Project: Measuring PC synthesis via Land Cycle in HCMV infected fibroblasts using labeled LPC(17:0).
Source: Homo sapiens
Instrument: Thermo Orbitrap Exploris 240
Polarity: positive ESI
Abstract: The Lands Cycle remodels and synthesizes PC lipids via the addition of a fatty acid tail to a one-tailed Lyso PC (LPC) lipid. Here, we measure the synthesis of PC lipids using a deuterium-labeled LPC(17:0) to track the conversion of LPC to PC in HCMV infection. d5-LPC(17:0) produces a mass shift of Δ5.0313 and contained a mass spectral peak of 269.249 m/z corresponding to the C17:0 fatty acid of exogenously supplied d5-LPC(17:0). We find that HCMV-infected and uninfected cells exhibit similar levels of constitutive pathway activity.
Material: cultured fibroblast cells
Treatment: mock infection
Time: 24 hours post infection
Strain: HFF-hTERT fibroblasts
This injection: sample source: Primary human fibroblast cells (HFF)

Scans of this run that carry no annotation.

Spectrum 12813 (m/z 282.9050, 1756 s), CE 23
57.908, 20 | 202.090, 43 | 228.969, 100

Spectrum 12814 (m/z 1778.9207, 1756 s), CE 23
158.176, 48 | 190.046, 54 | 199.788, 43 | 202.089, 100 | 210.265, 43 | 256.925, 55 | 356.072, 52 | 418.952, 53 | 598.018, 51 | 880.417, 53 | 1274.814, 53 | 1735.902, 66

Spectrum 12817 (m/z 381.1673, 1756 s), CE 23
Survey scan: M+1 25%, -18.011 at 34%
80.006, 7 | 104.955, 6 | 118.122, 5 | 163.118, 5 | 287.872, 5 | 352.415, 6 | 354.154, 6 | 381.167, 100

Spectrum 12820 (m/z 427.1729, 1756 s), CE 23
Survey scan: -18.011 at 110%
67.920, 19 | 89.031, 15 | 147.879, 17 | 202.078, 100 | 270.156, 18 | 427.172, 90

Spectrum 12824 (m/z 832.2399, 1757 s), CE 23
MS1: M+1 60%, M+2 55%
87.112, 8 | 202.078, 52 | 228.964, 9 | 239.096, 16 | 281.051, 16 | 299.061, 20 | 347.997, 10 | 355.069, 100 | 359.028, 10 | 415.038, 25 | 459.943, 9 | 490.284, 10 | 503.353, 10 | 690.385, 9

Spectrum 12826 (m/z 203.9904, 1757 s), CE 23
64.915, 13 | 202.078, 71 | 203.991, 100

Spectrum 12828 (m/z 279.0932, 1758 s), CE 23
96.931, 5 | 202.078, 29 | 279.093, 100

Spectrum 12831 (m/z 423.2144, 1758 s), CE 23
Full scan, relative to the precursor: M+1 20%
58.903, 6 | 125.055, 7 | 202.077, 31 | 423.214, 100

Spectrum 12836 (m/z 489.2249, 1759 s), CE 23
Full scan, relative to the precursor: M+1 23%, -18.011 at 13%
56.083, 5 | 66.013, 5 | 139.107, 5 | 202.078, 40 | 372.991, 6 | 418.996, 6 | 439.055, 6 | 489.225, 100

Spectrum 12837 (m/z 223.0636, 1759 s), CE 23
60.933, 15 | 64.994, 15 | 202.078, 80 | 205.125, 15 | 207.033, 16 | 218.106, 13 | 223.063, 100

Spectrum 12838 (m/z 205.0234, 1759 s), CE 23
74.033, 8 | 88.978, 13 | 102.001, 7 | 143.169, 8 | 202.078, 32 | 205.023, 100

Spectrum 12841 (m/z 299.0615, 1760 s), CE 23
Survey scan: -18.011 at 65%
156.826, 54 | 200.061, 60 | 228.971, 100

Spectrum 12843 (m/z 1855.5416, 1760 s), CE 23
151.092, 77 | 151.481, 77 | 183.183, 92 | 192.685, 83 | 243.362, 75 | 337.598, 72 | 355.809, 76 | 422.835, 84 | 436.465, 90 | 1142.520, 100 | 1169.941, 95

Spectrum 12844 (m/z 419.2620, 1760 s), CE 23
54.277, 100 | 66.199, 87 | 177.794, 88 | 179.816, 98 | 260.674, 86

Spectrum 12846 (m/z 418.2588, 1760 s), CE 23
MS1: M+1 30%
58.360, 84 | 70.383, 83 | 80.529, 88 | 89.079, 86 | 91.059, 87 | 91.458, 86 | 104.162, 100 | 152.876, 96

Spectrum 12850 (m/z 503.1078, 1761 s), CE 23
107.101, 34 | 149.045, 43 | 159.085, 31 | 167.056, 56 | 281.051, 61 | 299.062, 100 | 302.235, 36 | 346.092, 31 | 359.030, 31 | 380.315, 39 | 415.037, 81 | 503.107, 35

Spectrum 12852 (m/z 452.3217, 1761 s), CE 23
228.959, 100 | 228.974, 85 | 412.011, 37 | 419.043, 40

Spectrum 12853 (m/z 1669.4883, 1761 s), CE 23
161.516, 75 | 163.407, 78 | 169.406, 82 | 223.184, 72 | 228.971, 84 | 273.309, 100 | 456.357, 76 | 469.867, 83

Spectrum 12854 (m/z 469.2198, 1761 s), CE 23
106.894, 21 | 149.074, 24 | 158.807, 25 | 228.972, 72 | 241.121, 20 | 281.012, 22 | 469.220, 100

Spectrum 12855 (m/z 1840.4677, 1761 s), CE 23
175.177, 73 | 184.134, 72 | 208.094, 86 | 242.935, 71 | 304.386, 78 | 338.331, 77 | 398.268, 86 | 442.054, 75 | 545.938, 70 | 737.576, 79 | 846.253, 73 | 854.662, 69 | 855.921, 90 | 873.133, 74 | 942.622, 76 | 984.080, 72 | 1546.239, 86 | 1736.478, 100

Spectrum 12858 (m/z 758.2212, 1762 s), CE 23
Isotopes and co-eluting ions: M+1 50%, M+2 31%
88.978, 6 | 149.045, 9 | 167.056, 10 | 168.818, 5 | 202.089, 9 | 221.085, 16 | 225.043, 9 | 239.095, 19 | 281.051, 36 | 295.104, 6 | 299.062, 100 | 299.082, 7 | 355.070, 28 | 359.028, 28 | 415.036, 35 | 429.088, 47 | 503.106, 56 | 534.109, 5

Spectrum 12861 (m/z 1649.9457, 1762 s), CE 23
202.066, 100 | 274.655, 51 | 310.461, 49 | 473.524, 48 | 509.322, 48 | 544.300, 52 | 803.583, 47 | 1037.713, 55 | 1139.110, 59 | 1333.990, 52 | 1456.060, 51

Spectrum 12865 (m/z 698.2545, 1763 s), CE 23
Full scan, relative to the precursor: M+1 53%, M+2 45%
120.865, 46 | 205.216, 50 | 228.961, 100 | 228.975, 50 | 369.122, 54 | 507.973, 52 | 598.826, 45 | 676.807, 54 | 676.883, 56

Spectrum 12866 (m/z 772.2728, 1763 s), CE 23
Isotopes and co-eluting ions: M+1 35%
202.090, 100 | 320.288, 48 | 566.404, 56 | 666.930, 63 | 703.430, 64

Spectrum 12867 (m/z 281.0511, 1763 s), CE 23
72.107, 39 | 79.022, 41 | 281.052, 100

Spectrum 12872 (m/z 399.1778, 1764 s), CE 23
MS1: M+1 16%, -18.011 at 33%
53.911, 2 | 62.065, 2 | 113.151, 2 | 133.949, 2 | 228.963, 3 | 352.781, 2 | 399.178, 100

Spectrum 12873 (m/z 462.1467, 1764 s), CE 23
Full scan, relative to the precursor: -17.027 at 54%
54.063, 100 | 91.041, 76 | 99.911, 72 | 183.156, 75 | 185.183, 85 | 247.769, 90 | 409.942, 77

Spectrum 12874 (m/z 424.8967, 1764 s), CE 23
166.085, 92 | 167.969, 80 | 355.747, 100

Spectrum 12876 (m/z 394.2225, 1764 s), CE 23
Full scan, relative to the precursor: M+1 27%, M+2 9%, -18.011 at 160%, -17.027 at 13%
72.029, 81 | 73.929, 82 | 75.960, 81 | 88.978, 100 | 174.152, 79 | 210.908, 87

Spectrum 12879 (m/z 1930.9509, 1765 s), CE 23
168.854, 50 | 202.089, 100 | 228.962, 51 | 244.528, 45 | 271.770, 43 | 372.827, 45 | 399.716, 48 | 470.483, 44 | 661.578, 51 | 1010.005, 49 | 1024.109, 49 | 1050.926, 54 | 1129.098, 46 | 1742.393, 54

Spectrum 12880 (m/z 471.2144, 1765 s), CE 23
94.094, 15 | 100.862, 15 | 128.950, 16 | 183.852, 18 | 202.090, 34 | 401.120, 17 | 471.213, 100

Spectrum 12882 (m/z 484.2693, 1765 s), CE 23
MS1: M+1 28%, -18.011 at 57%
52.951, 41 | 67.017, 35 | 174.101, 38 | 484.274, 100

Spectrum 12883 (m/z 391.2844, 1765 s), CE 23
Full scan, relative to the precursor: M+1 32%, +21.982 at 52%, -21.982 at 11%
57.021, 59 | 100.001, 66 | 119.023, 60 | 147.882, 60 | 181.078, 54 | 213.907, 57 | 228.966, 100 | 265.252, 50 | 377.743, 56

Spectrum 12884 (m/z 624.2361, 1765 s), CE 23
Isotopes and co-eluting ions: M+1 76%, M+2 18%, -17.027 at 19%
164.009, 56 | 202.089, 100 | 370.292, 69 | 543.579, 59

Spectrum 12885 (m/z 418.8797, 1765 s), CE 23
50.972, 23 | 111.064, 20 | 149.911, 22 | 228.966, 100 | 335.124, 19 | 352.906, 20 | 359.401, 22 | 368.384, 24 | 394.005, 22

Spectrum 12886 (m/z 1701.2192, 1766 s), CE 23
161.821, 58 | 202.089, 100 | 204.322, 62 | 280.760, 63 | 354.723, 60 | 377.601, 60 | 389.718, 57 | 502.600, 65 | 638.512, 77 | 986.927, 71 | 1033.240, 69 | 1124.994, 73 | 1249.883, 74 | 1307.769, 69 | 1312.719, 69

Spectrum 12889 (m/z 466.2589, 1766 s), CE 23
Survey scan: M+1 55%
84.904, 94 | 105.104, 84 | 228.962, 85 | 307.722, 100 | 307.909, 88 | 327.215, 89

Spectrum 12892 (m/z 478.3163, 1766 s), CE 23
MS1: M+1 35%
71.093, 83 | 96.966, 83 | 174.031, 98 | 231.105, 87 | 277.013, 100

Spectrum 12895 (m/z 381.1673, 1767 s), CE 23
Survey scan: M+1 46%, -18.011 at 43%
202.089, 8 | 309.812, 5 | 372.298, 5 | 381.167, 100

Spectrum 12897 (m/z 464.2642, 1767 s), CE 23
109.975, 54 | 186.186, 56 | 188.221, 48 | 202.089, 100 | 244.925, 52 | 394.304, 56

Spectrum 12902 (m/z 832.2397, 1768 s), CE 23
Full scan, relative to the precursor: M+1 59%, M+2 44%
137.144, 8 | 221.085, 24 | 239.095, 14 | 281.051, 19 | 299.062, 20 | 299.779, 9 | 355.070, 100 | 415.038, 15 | 429.091, 20 | 745.425, 12

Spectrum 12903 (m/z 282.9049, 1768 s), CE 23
138.850, 50 | 202.089, 100 | 228.967, 96 | 248.967, 59 | 267.223, 48

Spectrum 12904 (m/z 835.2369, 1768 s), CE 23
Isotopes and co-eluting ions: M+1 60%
202.089, 100 | 227.061, 56 | 244.875, 47 | 356.070, 67 | 358.320, 50 | 764.733, 49

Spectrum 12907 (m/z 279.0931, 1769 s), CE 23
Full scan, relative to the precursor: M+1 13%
51.315, 6 | 51.751, 5 | 61.212, 6 | 68.420, 4 | 70.386, 5 | 70.433, 5 | 74.975, 5 | 106.690, 5 | 113.223, 6 | 143.473, 5 | 202.090, 10 | 279.093, 100

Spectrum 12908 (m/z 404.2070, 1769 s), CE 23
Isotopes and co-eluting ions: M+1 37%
81.114, 62 | 133.157, 54 | 156.067, 53 | 202.089, 100 | 212.145, 50 | 275.921, 49 | 306.803, 51 | 369.795, 57

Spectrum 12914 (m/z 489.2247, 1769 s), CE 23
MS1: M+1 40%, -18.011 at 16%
88.978, 5 | 230.264, 5 | 352.230, 5 | 400.984, 7 | 453.028, 5 | 489.225, 100

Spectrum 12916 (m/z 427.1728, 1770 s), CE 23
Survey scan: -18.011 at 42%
88.978, 23 | 201.099, 19 | 311.702, 20 | 356.967, 23 | 357.918, 21 | 385.100, 20 | 395.263, 22 | 427.174, 100

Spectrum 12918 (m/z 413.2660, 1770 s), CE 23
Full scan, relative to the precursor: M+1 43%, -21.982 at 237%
73.936, 12 | 84.964, 16 | 88.978, 13 | 124.117, 14 | 190.055, 15 | 256.975, 12 | 413.266, 100

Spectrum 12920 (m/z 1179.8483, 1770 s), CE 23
202.089, 55 | 228.960, 100 | 308.210, 32 | 331.917, 28 | 348.150, 27 | 422.698, 28 | 431.505, 33 | 616.642, 33 | 1054.374, 32

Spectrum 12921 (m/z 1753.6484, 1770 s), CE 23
207.494, 76 | 210.752, 82 | 368.857, 79 | 380.650, 74 | 544.461, 75 | 1281.016, 100 | 1428.640, 95

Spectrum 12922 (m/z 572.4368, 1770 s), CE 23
77.005, 80 | 85.890, 80 | 87.953, 76 | 144.055, 87 | 149.131, 95 | 220.976, 89 | 529.257, 100 | 530.784, 91

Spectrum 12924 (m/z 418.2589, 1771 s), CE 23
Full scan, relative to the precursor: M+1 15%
59.105, 81 | 67.112, 79 | 84.842, 86 | 97.211, 84 | 100.346, 83 | 108.791, 85 | 110.764, 85 | 146.380, 77 | 148.741, 89 | 164.542, 83 | 248.558, 86 | 315.298, 100

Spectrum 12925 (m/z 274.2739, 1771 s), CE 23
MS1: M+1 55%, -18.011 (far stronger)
50.404, 5 | 54.487, 5 | 60.839, 5 | 83.459, 5 | 91.410, 4 | 91.646, 5 | 274.274, 100

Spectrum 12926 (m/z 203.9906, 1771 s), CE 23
48.043, 12 | 68.064, 12 | 97.890, 11 | 116.934, 12 | 203.991, 100

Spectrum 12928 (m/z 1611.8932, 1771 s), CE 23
172.719, 90 | 191.369, 90 | 214.330, 80 | 704.837, 91 | 882.064, 86 | 933.481, 96 | 1258.115, 100 | 1293.321, 84 | 1519.716, 79

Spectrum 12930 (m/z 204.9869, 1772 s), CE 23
51.907, 10 | 104.036, 9 | 110.012, 10 | 120.881, 12 | 121.009, 9 | 132.121, 12 | 204.987, 100

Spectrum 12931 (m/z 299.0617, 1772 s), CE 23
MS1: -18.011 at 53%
80.953, 83 | 103.980, 85 | 115.850, 89 | 200.030, 83 | 225.128, 100

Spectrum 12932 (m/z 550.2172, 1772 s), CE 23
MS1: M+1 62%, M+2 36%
88.978, 72 | 133.015, 51 | 194.048, 52 | 202.089, 100 | 210.108, 54 | 219.274, 46 | 228.959, 86 | 228.974, 96 | 312.366, 54 | 333.969, 47 | 375.702, 51 | 444.782, 47 | 499.520, 50

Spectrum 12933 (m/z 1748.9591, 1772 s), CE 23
161.116, 31 | 228.972, 100 | 294.774, 37 | 599.903, 31 | 640.409, 30 | 892.504, 35 | 1283.690, 31 | 1360.988, 33 | 1590.208, 36 | 1631.353, 38

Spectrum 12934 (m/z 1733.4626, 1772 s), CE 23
182.294, 21 | 202.078, 100 | 212.392, 20 | 228.965, 23 | 236.425, 27 | 348.934, 22 | 450.101, 21 | 959.034, 24 | 1065.707, 19 | 1523.995, 23
